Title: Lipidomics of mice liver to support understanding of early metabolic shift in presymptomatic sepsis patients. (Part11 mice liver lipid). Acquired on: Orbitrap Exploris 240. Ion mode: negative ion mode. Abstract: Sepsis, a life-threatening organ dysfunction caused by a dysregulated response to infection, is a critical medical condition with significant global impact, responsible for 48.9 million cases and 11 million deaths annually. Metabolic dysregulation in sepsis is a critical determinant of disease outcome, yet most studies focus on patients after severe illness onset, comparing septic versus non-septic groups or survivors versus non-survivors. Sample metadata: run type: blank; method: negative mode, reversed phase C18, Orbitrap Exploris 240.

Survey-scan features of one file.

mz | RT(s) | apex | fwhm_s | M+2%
616.839 | 715 | 3.0e4 | 24 | -
348.984 | 716 | 2.7e4 | 7 | -
718.788 | 719 | 3.0e4 | 23 | -
634.762 | 720 | 2.8e4 | 25 | -
473.851 | 720 | 2.8e4 | 7 | -
420.841 | 721 | 7.8e4 | 5 | -
239.903 | 721 | 7.0e4 | 6 | -
205.988 | 721 | 6.9e4 | 5 | -
367.906 | 721 | 6.3e4 | 3 | -
618.783 | 721 | 6.0e4 | 10 | -
271.921 | 721 | 5.9e4 | 5 | -
227.796 | 721 | 5.7e4 | 8 | -
242.852 | 721 | 5.3e4 | 9 | -
482.810 | 721 | 5.2e4 | 6 | -
512.166 | 721 | 4.3e4 | 9 | -
550.797 | 721 | 4.2e4 | 6 | -
299.919 | 721 | 3.8e4 | 5 | -
273.827 | 721 | 3.5e4 | 15 | -
219.863 | 721 | 2.9e4 | 9 | -
231.871 | 721 | 2.9e4 | 40 | -
780.824 | 721 | 2.8e4 | 10 | -
346.882 | 721 | 2.7e4 | 13 | -
322.845 | 722 | 3.4e4 | 9 | -
452.863 | 722 | 3.3e4 | 35 | -
418.072 | 722 | 2.7e4 | 7 | -
790.782 | 723 | 3.1e4 | 34 | -
628.873 | 723 | 2.8e4 | 16 | -
616.223 | 723 | 2.8e4 | 14 | -
260.983 | 723 | 2.7e4 | 17 | -
429.877 | 723 | 2.7e4 | 8 | -
222.811 | 723 | 3.7e4 | 15 | -
562.817 | 723 | 3.3e4 | 24 | -
619.787 | 723 | 3.0e4 | 13 | -
712.774 | 724 | 4.7e4 | 14 | -
666.780 | 724 | 3.3e4 | 10 | -
535.289 | 724 | 2.6e4 | 13 | -
608.331 | 725 | 3.7e4 | 11 | -
391.031 | 725 | 2.9e4 | 26 | -
690.778 | 725 | 3.2e4 | 22 | -
526.848 | 725 | 3.1e4 | 15 | -
